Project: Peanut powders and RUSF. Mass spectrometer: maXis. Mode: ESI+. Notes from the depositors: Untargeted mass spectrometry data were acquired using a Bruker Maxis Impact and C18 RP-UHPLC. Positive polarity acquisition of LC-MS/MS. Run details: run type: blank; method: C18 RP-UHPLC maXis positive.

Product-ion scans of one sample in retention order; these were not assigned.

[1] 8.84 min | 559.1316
80.948:3 158.964:5 161.016:3 209.079:3 225.058:3 226.956:4 301.214:7 559.131:100

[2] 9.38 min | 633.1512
128.955:5 158.967:5 184.892:5 226.950:10 283.260:6 294.866:4 329.240:5 631.438:4 633.149:100

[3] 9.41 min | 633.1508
184.888:3 226.952:7 283.259:3 329.245:5 357.064:3 633.150:100

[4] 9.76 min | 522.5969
158.963:6 184.888:18 252.875:8 481.285:51 482.288:18 483.280:8 522.599:100

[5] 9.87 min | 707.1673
90.979:5 184.890:6 200.953:7 226.951:8 252.872:7 266.999:5 705.513:9 707.168:100

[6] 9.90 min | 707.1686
184.075:4 184.891:6 209.076:3 226.948:5 242.845:4 310.844:3 346.793:3 437.188:3 707.171:100

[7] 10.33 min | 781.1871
158.962:8 184.072:6 200.956:4 216.922:4 218.921:6 226.951:8 242.848:4 284.814:4 781.186:100

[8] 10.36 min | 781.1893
184.073:6 184.888:7 216.923:11 225.067:8 226.951:10 284.811:5 431.087:5 779.535:6 781.186:100

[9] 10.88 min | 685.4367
200.953:7 216.922:27 218.918:13 226.950:28 243.942:7 251.128:7 284.813:6 683.439:13 683.558:9 685.437:100

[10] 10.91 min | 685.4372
123.042:5 132.987:8 158.965:13 205.084:5 216.921:29 226.952:15 373.229:5 647.368:5 683.424:6 685.438:100

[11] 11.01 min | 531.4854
90.977:5 158.964:12 184.889:2 226.951:6 529.320:1 529.413:3 529.472:2 531.487:100

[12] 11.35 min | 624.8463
158.964:7 200.949:3 216.922:5 226.950:15 475.994:3 477.995:5 540.008:8 558.018:4 622.029:100 623.033:17

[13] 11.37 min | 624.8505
158.963:7 200.952:5 216.921:10 218.920:5 226.951:12 351.961:3 393.971:3 477.988:5 540.006:10 558.018:5 622.029:100 623.031:16

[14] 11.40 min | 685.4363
90.978:5 158.965:14 191.031:3 193.081:3 200.953:6 206.891:3 216.921:28 218.918:13 226.952:23 243.941:4 284.908:3 317.131:3 352.891:4 354.883:3 683.433:6 685.434:100

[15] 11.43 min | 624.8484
158.963:8 200.952:5 216.923:10 218.920:6 226.950:9 393.972:3 475.996:3 477.989:5 540.003:10 622.027:100 623.034:21

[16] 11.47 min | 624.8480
158.964:9 216.923:11 226.950:12 475.996:4 540.009:10 622.030:100 623.032:17

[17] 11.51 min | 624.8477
90.975:3 158.963:10 216.924:9 218.921:3 226.950:12 540.007:8 541.002:4 558.017:7 622.029:100 623.031:16

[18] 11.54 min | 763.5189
80.948:7 101.071:100 102.075:6 158.963:12 216.922:43 218.919:11 226.950:59 264.856:6 268.962:5 294.935:5 352.896:22 354.901:5 420.885:7

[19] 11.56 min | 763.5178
90.978:3 101.070:100 158.965:11 175.033:4 200.950:9 216.922:13 218.919:7 226.950:61 294.935:5 352.895:13 354.894:5 362.930:6 420.885:10

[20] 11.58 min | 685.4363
685.436:100

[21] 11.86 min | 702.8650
90.978:12 158.963:36 200.951:5 216.921:9 218.920:5 226.951:100 294.940:8 362.929:13 700.592:4

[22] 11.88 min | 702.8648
90.977:13 158.963:26 179.067:4 200.952:7 216.922:10 218.917:4 226.951:100 227.954:6 362.923:7 430.916:7 439.230:3 699.629:5

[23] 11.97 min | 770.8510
90.977:7 123.042:4 158.965:15 197.078:5 200.954:5 216.923:12 218.920:6 226.950:100 294.939:7 298.965:6 336.935:4 362.926:21 430.914:12

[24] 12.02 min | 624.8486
90.977:3 158.965:12 200.954:5 216.923:13 218.919:5 226.950:26 393.972:3 540.009:9 541.008:3 558.025:6 621.422:3 622.029:100 623.028:14

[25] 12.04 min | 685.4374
90.974:2 123.042:2 158.964:5 179.105:2 200.953:1 216.922:9 218.921:4 226.950:15 237.108:2 243.938:2 283.262:2 354.891:2 357.218:1 410.866:1 683.412:2 683.618:2 685.437:100

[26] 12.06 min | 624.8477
158.963:10 200.953:5 216.922:16 218.917:5 226.951:22 352.900:4 413.982:4 476.002:3 477.988:6 540.008:16 558.019:4 622.029:100 623.031:21

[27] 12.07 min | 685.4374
90.977:2 158.963:5 206.892:2 216.921:10 218.920:4 226.950:13 227.957:2 294.938:2 343.232:2 352.894:1 362.921:1 683.422:2 683.618:2 685.436:100

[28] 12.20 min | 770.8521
90.977:4 158.963:23 216.919:5 218.915:3 226.952:100 294.938:6 362.927:19 430.913:12

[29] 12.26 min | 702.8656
90.977:6 158.964:33 200.949:4 226.951:100 227.956:3 294.937:5 362.929:12 430.912:4

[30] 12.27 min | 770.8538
158.965:25 200.951:5 226.951:100 294.938:6 362.927:21 430.913:12

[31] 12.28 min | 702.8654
90.976:8 158.964:24 226.952:100 227.953:3 294.937:5 362.927:11 430.914:4

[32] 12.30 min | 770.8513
90.976:4 158.966:13 216.924:6 226.952:100 227.953:8 228.956:4 294.941:7 362.927:22 430.914:18

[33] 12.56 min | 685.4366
90.975:2 107.966:2 123.041:2 158.963:3 175.953:2 195.096:2 216.920:3 226.952:11 243.941:2 251.122:2 627.533:2 683.442:2 685.437:100

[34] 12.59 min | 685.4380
158.964:4 165.053:2 200.954:2 203.063:2 216.920:3 226.951:10 243.942:2 343.227:3 381.154:2 683.424:2 683.614:3 685.437:100

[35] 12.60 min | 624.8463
90.978:5 158.964:12 200.949:4 216.923:9 226.950:19 393.967:5 540.008:15 622.029:100 623.032:15

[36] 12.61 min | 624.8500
158.963:5 200.951:4 216.924:6 218.919:4 226.950:25 475.994:5 477.989:6 540.009:10 622.030:100 623.036:14

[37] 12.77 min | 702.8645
90.976:7 158.963:30 226.951:100 227.954:5 294.940:5 362.924:18 430.912:5

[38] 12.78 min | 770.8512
90.976:5 158.964:16 226.951:100 227.953:5 294.937:5 362.926:21 430.913:11

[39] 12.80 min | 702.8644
90.977:6 158.964:22 226.951:100 227.956:4 362.928:19 430.914:4

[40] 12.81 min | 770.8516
90.976:4 158.963:14 226.951:100 294.940:7 362.926:25 430.914:13

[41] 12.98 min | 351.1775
80.947:4 179.069:5 213.009:4 235.095:8 293.134:12 295.149:5 349.184:100 351.181:9

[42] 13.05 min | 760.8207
90.977:6 158.962:22 200.953:16 216.922:32 218.921:12 221.111:8 226.951:100 284.916:9 294.943:9 336.930:9 352.893:22 354.896:7 362.925:12 420.885:15 757.360:5

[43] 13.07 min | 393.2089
90.975:22 158.965:5 241.039:3 254.984:3 391.193:9 393.208:100

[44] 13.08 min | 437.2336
90.977:4 107.967:5 137.057:3 184.888:10 371.167:6 435.220:14 437.236:100

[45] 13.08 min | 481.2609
90.978:12 107.968:7 123.041:7 158.963:9 184.888:9 190.926:4 213.012:5 216.921:8 226.951:6 267.115:5 295.145:4 479.249:13 479.365:7 481.263:100

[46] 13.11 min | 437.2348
128.951:4 184.888:23 252.876:5 371.160:4 435.235:5 435.294:4 437.235:100

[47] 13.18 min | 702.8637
90.976:6 158.963:23 226.951:100 227.954:4 294.938:4 362.927:15 430.912:4

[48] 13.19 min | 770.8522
158.963:18 226.952:100 227.953:5 280.891:3 294.937:5 362.926:18 430.913:13

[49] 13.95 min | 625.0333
477.990:4 540.006:13 558.017:4 622.029:100 623.032:18
